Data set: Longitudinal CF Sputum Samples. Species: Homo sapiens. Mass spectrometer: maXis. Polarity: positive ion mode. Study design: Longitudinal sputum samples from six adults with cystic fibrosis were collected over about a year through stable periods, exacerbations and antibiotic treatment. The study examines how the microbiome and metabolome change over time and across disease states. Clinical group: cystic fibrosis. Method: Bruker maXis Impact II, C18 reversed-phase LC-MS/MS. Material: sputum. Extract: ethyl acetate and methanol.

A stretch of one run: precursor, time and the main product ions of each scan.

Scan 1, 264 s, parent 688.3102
| m/z | rel. int. |
|---|---|
| 104.054 | 26 |
| 120.080 | 18 |
| 136.075 | 19 |
| 159.091 | 100 |
| 160.094 | 15 |
| 240.097 | 43 |
| 251.120 | 18 |
| 290.134 | 17 |
| 301.154 | 33 |
| 318.127 | 27 |
| 318.181 | 38 |
| 371.138 | 43 |
| 529.228 | 20 |
| 557.214 | 35 |

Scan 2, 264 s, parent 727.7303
| m/z | rel. int. |
|---|---|
| 187.143 | 100 |
| 188.148 | 16 |
| 215.139 | 52 |
| 216.141 | 6 |
| 229.152 | 4 |
| 330.164 | 19 |
| 349.147 | 5 |
| 377.146 | 6 |
| 437.280 | 4 |
| 472.287 | 6 |
| 593.365 | 6 |
| 721.388 | 4 |
| 721.719 | 5 |
| 727.729 | 53 |

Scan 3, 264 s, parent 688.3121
| m/z | rel. int. |
|---|---|
| 104.052 | 16 |
| 159.091 | 100 |
| 160.094 | 14 |
| 240.098 | 50 |
| 290.132 | 21 |
| 295.138 | 12 |
| 301.154 | 39 |
| 302.158 | 11 |
| 318.125 | 23 |
| 318.180 | 34 |
| 371.138 | 38 |
| 372.145 | 11 |
| 529.225 | 21 |
| 557.219 | 27 |

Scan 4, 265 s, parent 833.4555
| m/z | rel. int. |
|---|---|
| 215.139 | 33 |
| 486.255 | 19 |
| 546.288 | 19 |
| 584.824 | 44 |
| 585.325 | 51 |
| 614.347 | 28 |
| 615.341 | 16 |
| 665.371 | 21 |
| 665.870 | 25 |
| 800.430 | 29 |
| 831.438 | 100 |
| 831.502 | 25 |
| 831.933 | 77 |
| 833.447 | 39 |

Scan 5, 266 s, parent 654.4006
| m/z | rel. int. |
|---|---|
| 159.092 | 28 |
| 217.115 | 18 |
| 228.135 | 21 |
| 229.119 | 88 |
| 229.152 | 23 |
| 246.139 | 21 |
| 263.135 | 27 |
| 265.154 | 15 |
| 330.180 | 21 |
| 342.204 | 100 |
| 343.198 | 18 |
| 441.267 | 43 |
| 570.351 | 19 |
| 652.347 | 18 |

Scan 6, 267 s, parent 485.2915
| m/z | rel. int. |
|---|---|
| 86.095 | 15 |
| 120.079 | 19 |
| 169.095 | 11 |
| 169.135 | 14 |
| 199.179 | 28 |
| 227.176 | 16 |
| 229.154 | 100 |
| 230.156 | 11 |
| 232.130 | 9 |
| 243.169 | 9 |
| 244.107 | 25 |
| 316.168 | 15 |
| 365.217 | 17 |
| 431.189 | 13 |

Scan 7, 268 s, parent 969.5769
| m/z | rel. int. |
|---|---|
| 169.132 | 6 |
| 423.291 | 7 |
| 547.287 | 68 |
| 548.291 | 25 |
| 549.297 | 8 |
| 643.247 | 4 |
| 738.453 | 5 |
| 739.459 | 7 |
| 743.406 | 47 |
| 744.404 | 18 |
| 745.420 | 7 |
| 756.326 | 4 |
| 966.479 | 6 |
| 969.576 | 100 |

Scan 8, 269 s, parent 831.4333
| m/z | rel. int. |
|---|---|
| 229.154 | 22 |
| 281.153 | 19 |
| 487.245 | 15 |
| 580.297 | 14 |
| 586.330 | 14 |
| 589.233 | 13 |
| 663.274 | 19 |
| 824.376 | 14 |
| 827.974 | 20 |
| 828.358 | 15 |
| 828.453 | 31 |
| 829.355 | 37 |
| 829.472 | 24 |
| 831.436 | 100 |

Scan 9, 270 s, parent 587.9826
| m/z | rel. int. |
|---|---|
| 120.079 | 62 |
| 169.099 | 36 |
| 201.125 | 49 |
| 213.159 | 47 |
| 214.119 | 74 |
| 215.142 | 31 |
| 229.155 | 85 |
| 230.077 | 33 |
| 263.136 | 66 |
| 276.134 | 35 |
| 326.245 | 29 |
| 329.145 | 100 |
| 397.205 | 75 |
| 522.300 | 31 |

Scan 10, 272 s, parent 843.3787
| m/z | rel. int. |
|---|---|
| 215.140 | 20 |
| 229.117 | 14 |
| 229.154 | 14 |
| 533.224 | 18 |
| 689.323 | 13 |
| 714.374 | 14 |
| 839.376 | 15 |
| 839.467 | 14 |
| 839.953 | 29 |
| 840.459 | 44 |
| 840.887 | 15 |
| 841.470 | 24 |
| 841.733 | 15 |
| 843.383 | 100 |

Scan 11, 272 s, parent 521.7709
| m/z | rel. int. |
|---|---|
| 86.096 | 8 |
| 120.080 | 100 |
| 121.085 | 9 |
| 213.086 | 6 |
| 217.134 | 9 |
| 245.132 | 7 |
| 249.123 | 9 |
| 263.137 | 36 |
| 264.141 | 9 |
| 267.131 | 14 |
| 270.189 | 7 |
| 396.186 | 7 |
| 417.259 | 17 |
| 512.763 | 19 |

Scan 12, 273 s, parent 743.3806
| m/z | rel. int. |
|---|---|
| 201.124 | 5 |
| 215.139 | 100 |
| 216.143 | 12 |
| 229.154 | 8 |
| 328.219 | 9 |
| 330.167 | 7 |
| 369.277 | 7 |
| 443.118 | 4 |
| 477.228 | 5 |
| 596.280 | 8 |
| 613.288 | 4 |
| 740.404 | 7 |
| 741.363 | 5 |
| 743.372 | 41 |
